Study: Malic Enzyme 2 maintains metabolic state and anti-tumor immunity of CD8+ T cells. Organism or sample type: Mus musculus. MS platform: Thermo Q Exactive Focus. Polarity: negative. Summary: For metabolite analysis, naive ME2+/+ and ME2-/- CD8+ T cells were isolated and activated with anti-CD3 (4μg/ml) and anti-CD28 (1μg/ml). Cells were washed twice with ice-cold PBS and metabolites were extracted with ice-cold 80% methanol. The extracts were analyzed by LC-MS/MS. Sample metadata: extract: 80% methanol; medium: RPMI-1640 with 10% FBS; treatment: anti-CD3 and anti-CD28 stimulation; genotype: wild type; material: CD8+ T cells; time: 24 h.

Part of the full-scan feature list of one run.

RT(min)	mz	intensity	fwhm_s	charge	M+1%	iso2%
15.51	96.970	1.1e7	5	-	-	-
15.54	96.970	1.1e7	3	-	-	-
15.57	141.017	4.7e7	17	-	-	-
15.59	96.970	1.1e7	4	-	-	-
15.59	94.981	6.2e6	14	-	-	-
15.62	96.970	9.8e6	6	-	-	-
15.66	96.970	9.1e6	4	-	-	-
15.69	96.970	9.9e6	7	-	-	-
15.75	217.004	1.1e7	26	-	-	-
15.82	217.004	1.2e7	6	-	-	-
15.82	94.981	6.5e6	4	-	-	-
15.88	78.959	3.6e6	4	-	-	-
16.02	96.970	7.7e6	5	-	-	-
16.05	217.004	1.3e7	13	-	-	-
16.05	96.970	7.7e6	8	-	-	-
16.11	89.025	3.5e6	6	-	-	-
16.15	96.970	7.4e6	10	-	-	-
16.21	94.981	5.6e6	6	-	-	-
16.24	217.004	1.5e7	11	-	-	-
16.26	174.993	3.0e6	57	-	-	-
16.27	96.970	7.7e6	5	-	-	-
16.29	78.959	3.1e6	5	-	-	-
16.32	217.004	1.5e7	6	-	-	-
16.32	96.970	7.5e6	5	-	-	-
16.40	89.025	3.7e6	17	-	-	-
16.40	119.017	2.9e6	16	-	-	-
16.44	96.970	7.2e6	4	-	-	-
16.46	141.017	1.7e7	6	-	-	-
16.46	94.981	5.9e6	6	-	-	-
16.46	78.959	3.1e6	6	-	-	-
16.47	96.970	7.2e6	12	-	-	-
16.50	174.993	3.1e6	16	-	-	-
16.53	94.981	5.5e6	8	-	-	-
16.53	78.959	3.0e6	21	-	-	-
16.59	141.017	1.5e7	24	-	-	-
16.61	217.004	1.6e7	16	-	-	-
16.69	89.025	4.2e6	17	-	-	-
16.76	96.970	6.4e6	15	-	-	-
16.81	89.025	4.5e6	15	-	-	-
16.88	94.981	6.3e6	13	-	-	-
16.90	78.959	2.7e6	6	-	-	-
16.91	217.004	1.7e7	21	-	-	-
16.96	96.970	5.9e6	6	-	-	-
16.96	78.959	2.6e6	9	-	-	-
16.99	131.083	4.3e6	12	1	6	-
17.01	141.017	1.4e7	4	-	-	-
17.02	217.003	1.6e7	17	-	-	-
17.05	94.981	6.9e6	16	-	-	-
17.05	96.970	5.6e6	5	-	-	-
17.05	119.017	3.0e6	18	-	-	-
17.10	96.970	5.2e6	4	-	-	-
17.11	78.959	2.4e6	13	-	-	-
17.13	89.025	4.1e6	18	-	-	-
17.13	119.017	3.0e6	12	-	-	-
17.19	96.970	4.7e6	4	-	-	-
17.28	94.981	6.7e6	4	-	-	-
17.28	89.025	3.9e6	6	-	-	-
17.31	141.017	1.1e7	3	-	-	-
17.34	96.970	4.6e6	10	-	-	-
17.36	141.017	1.2e7	8	-	-	-
17.36	94.981	7.0e6	8	-	-	-
17.55	217.003	1.5e7	7	-	-	-
17.55	94.981	7.4e6	9	-	-	-
17.55	174.993	2.8e6	10	-	-	-
17.57	141.017	1.1e7	22	-	-	-
17.57	96.970	4.1e6	14	-	-	-
17.57	119.017	3.4e6	53	-	-	-
17.57	172.958	2.3e6	50	-	-	-
17.60	131.083	3.0e6	13	1	7	-
17.61	173.105	1.0e7	14	1	7	1
17.69	96.970	3.6e6	5	-	-	-
17.73	89.025	4.0e6	18	-	-	-
17.73	96.970	3.5e6	5	-	-	-
17.81	94.981	7.2e6	10	-	-	-
17.81	174.993	2.5e6	43	-	-	-
17.86	217.004	1.5e7	7	-	-	-
17.90	96.970	3.6e6	18	-	-	-
17.93	94.981	7.4e6	8	-	-	-
17.95	89.025	3.6e6	6	-	-	-
18.02	89.025	4.0e6	7	-	-	-
18.08	94.981	7.2e6	5	-	-	-
18.10	141.017	9.7e6	4	-	-	-
18.12	217.004	1.4e7	4	-	-	-
18.12	89.025	4.0e6	4	-	-	-
18.13	94.981	6.7e6	10	-	-	-
18.15	96.970	3.0e6	6	-	-	-
18.18	217.004	1.5e7	5	-	-	-
18.18	119.017	3.0e6	5	-	-	-
18.19	94.981	7.1e6	5	-	-	-
18.21	89.025	4.0e6	6	-	-	-
18.22	141.017	1.0e7	5	-	-	-
18.27	217.004	1.4e7	4	-	-	-
18.27	141.017	9.6e6	4	-	-	-
18.27	89.025	4.0e6	6	-	-	-
18.36	96.970	3.0e6	4	-	-	-
18.39	94.981	6.6e6	5	-	-	-
18.45	94.981	7.3e6	7	-	-	-
18.45	89.025	3.5e6	4	-	-	-
18.45	96.970	3.1e6	5	-	-	-
18.45	172.959	2.2e6	4	-	-	-
18.46	217.004	1.5e7	12	-	-	-
18.46	141.017	1.0e7	8	-	-	-
18.46	119.017	3.1e6	29	-	-	-
18.46	174.993	2.6e6	15	-	-	-
18.54	89.025	4.1e6	7	-	-	-
18.57	96.970	3.3e6	10	-	-	-
18.62	94.981	7.0e6	14	-	-	-
18.65	174.993	2.6e6	55	-	-	-
18.68	141.017	8.6e6	7	-	-	-
18.71	141.017	9.0e6	24	-	-	-
18.71	96.970	3.1e6	6	-	-	-
18.75	89.025	4.3e6	19	-	-	-
18.77	217.004	1.5e7	15	-	-	-
18.84	94.981	6.6e6	5	-	-	-
18.92	94.981	7.4e6	6	-	-	-
18.97	94.981	6.4e6	5	-	-	-
19.00	89.025	4.5e6	13	-	-	-
19.03	217.004	1.5e7	16	-	-	-
19.10	141.017	8.3e6	6	-	-	-
19.12	94.981	6.9e6	11	-	-	-
19.13	89.025	4.6e6	9	-	-	-
19.22	94.981	6.6e6	4	-	-	-
19.29	94.981	7.0e6	5	-	-	-
19.30	119.017	2.8e6	30	-	-	-
19.30	96.970	2.8e6	7	-	-	-
19.33	94.981	5.5e6	4	-	-	-
19.35	217.004	1.5e7	16	-	-	-
19.35	94.981	7.0e6	5	-	-	-
19.35	89.025	4.6e6	15	-	-	-
19.44	89.025	4.5e6	9	-	-	-
19.54	141.017	7.4e6	7	-	-	-
19.56	94.981	7.0e6	23	-	-	-
19.56	89.025	4.5e6	5	-	-	-
19.60	89.025	4.4e6	4	-	-	-
19.67	217.004	1.4e7	10	-	-	-
19.67	141.017	7.7e6	33	-	-	-
19.67	174.993	2.1e6	15	-	-	-
19.70	89.025	4.3e6	3	-	-	-
19.71	217.004	1.4e7	12	-	-	-
19.77	89.025	4.7e6	14	-	-	-
19.85	94.981	6.3e6	6	-	-	-
19.94	94.981	6.6e6	5	-	-	-
19.94	89.025	4.5e6	13	-	-	-
20.05	174.993	2.2e6	14	-	-	-
20.06	94.981	6.7e6	5	-	-	-
20.14	89.025	4.5e6	7	-	-	-
20.15	94.981	5.9e6	5	-	-	-
20.24	217.004	1.3e7	17	-	-	-
20.24	94.981	6.9e6	10	-	-	-
20.26	141.017	6.7e6	11	-	-	-
20.27	94.981	5.8e6	5	-	-	-
20.27	89.025	4.6e6	7	-	-	-
20.40	94.981	6.9e6	6	-	-	-
20.44	217.004	1.4e7	24	-	-	-
20.44	201.026	8.2e6	332	1	12	15
20.44	94.981	7.2e6	9	-	-	-
20.52	89.025	4.9e6	16	-	-	-
20.53	141.017	6.2e6	16	-	-	-
20.55	94.981	6.5e6	5	-	-	-
20.63	89.025	4.6e6	8	-	-	-
20.72	89.025	4.9e6	8	-	-	-
20.84	141.017	5.9e6	15	-	-	-
20.90	89.025	4.8e6	8	-	-	-
20.97	119.017	2.4e6	21	-	-	-
21.05	89.025	4.8e6	15	-	-	-
21.13	94.981	7.0e6	18	-	-	-
21.14	141.017	5.4e6	9	-	-	-
21.22	94.981	6.5e6	5	-	-	-
21.32	94.981	6.6e6	5	-	-	-
21.32	89.025	5.0e6	11	-	-	-
21.37	89.025	4.4e6	5	-	-	-
21.49	89.025	4.8e6	16	-	-	-
21.60	94.981	7.2e6	5	-	-	-
21.60	119.017	2.6e6	30	-	-	-
21.66	94.981	7.4e6	35	-	-	-
21.70	89.025	4.6e6	9	-	-	-
21.77	89.025	4.2e6	6	1	5	-
21.87	119.017	2.7e6	16	-	-	-
21.89	94.981	7.1e6	5	-	-	-
21.89	89.025	4.4e6	4	-	-	-
21.96	89.025	4.9e6	5	-	-	-
21.98	94.981	7.5e6	5	-	-	-
21.98	141.017	4.5e6	5	-	-	-
21.99	89.025	4.5e6	5	-	-	-
22.04	94.981	7.7e6	11	-	-	-
22.07	94.981	7.3e6	5	-	-	-
22.09	89.025	4.4e6	8	-	-	-
22.15	89.025	4.9e6	10	-	-	-
22.21	119.017	2.8e6	8	-	-	-
22.28	119.017	2.5e6	5	-	-	-
22.30	94.981	7.6e6	15	-	-	-
22.37	89.025	4.7e6	16	-	-	-
22.42	94.981	8.1e6	12	1	0	-
22.42	172.958	5.5e6	130	-	-	-
22.42	119.017	2.9e6	8	-	-	-
22.50	119.017	2.7e6	4	-	-	-
22.56	89.025	4.4e6	8	-	-	-
22.56	119.017	2.9e6	6	-	-	-
22.63	89.025	4.2e6	5	-	-	-
22.69	89.025	4.8e6	5	-	-	-
